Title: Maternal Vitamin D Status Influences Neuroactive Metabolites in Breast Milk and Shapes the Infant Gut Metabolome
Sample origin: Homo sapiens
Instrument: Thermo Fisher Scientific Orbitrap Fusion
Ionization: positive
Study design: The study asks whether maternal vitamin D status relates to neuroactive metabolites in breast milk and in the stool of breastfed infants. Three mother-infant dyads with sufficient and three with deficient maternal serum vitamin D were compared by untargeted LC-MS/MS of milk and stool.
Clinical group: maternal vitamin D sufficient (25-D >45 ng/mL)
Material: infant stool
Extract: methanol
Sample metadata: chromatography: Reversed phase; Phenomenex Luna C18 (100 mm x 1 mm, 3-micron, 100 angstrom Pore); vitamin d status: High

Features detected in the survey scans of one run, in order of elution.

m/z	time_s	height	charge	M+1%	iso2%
186.981	1938	2.2e4	-	-	-
132.102	1938	1.9e4	-	-	-
113.017	1938	1.9e4	-	-	-
589.301	1942	5.0e4	1	35	-
588.294	1942	4.6e4	-	-	-
603.493	1942	4.1e4	-	-	-
639.556	1942	1.9e4	-	-	-
139.988	1943	9.9e4	-	-	-
112.018	1943	6.5e4	-	-	-
146.980	1944	7.5e4	-	-	-
112.018	1946	7.0e4	-	-	-
139.988	1946	1.2e5	-	-	-
111.021	1947	7.2e4	-	-	-
111.020	1949	1.0e5	-	-	-
141.983	1951	5.9e4	-	-	-
149.931	1953	5.6e4	-	-	-
111.522	1953	2.5e4	-	-	-
146.980	1953	9.1e4	-	-	-
188.958	1953	6.5e4	1	6	-
147.931	1953	5.6e4	-	-	-
339.345	1953	2.6e4	-	-	-
379.239	1953	2.4e4	2	54	-
391.284	1954	8.5e4	-	-	-
604.486	1954	3.5e4	-	-	-
100.510	1955	3.6e4	-	-	-
338.342	1955	1.1e5	-	-	-
112.018	1955	8.3e4	-	-	-
603.482	1955	8.2e4	-	-	-
261.131	1955	7.7e4	-	-	-
217.105	1955	6.0e4	1	11	-
121.966	1955	3.4e4	-	-	-
315.149	1955	2.5e4	-	-	-
171.149	1955	2.1e4	-	-	-
392.288	1955	2.1e4	-	-	-
125.090	1955	2.0e4	-	-	-
123.964	1955	1.9e4	-	-	-
144.066	1955	1.8e4	-	-	-
603.492	1955	5.4e4	-	-	-
141.983	1956	6.3e4	-	-	-
639.556	1958	2.4e4	-	-	-
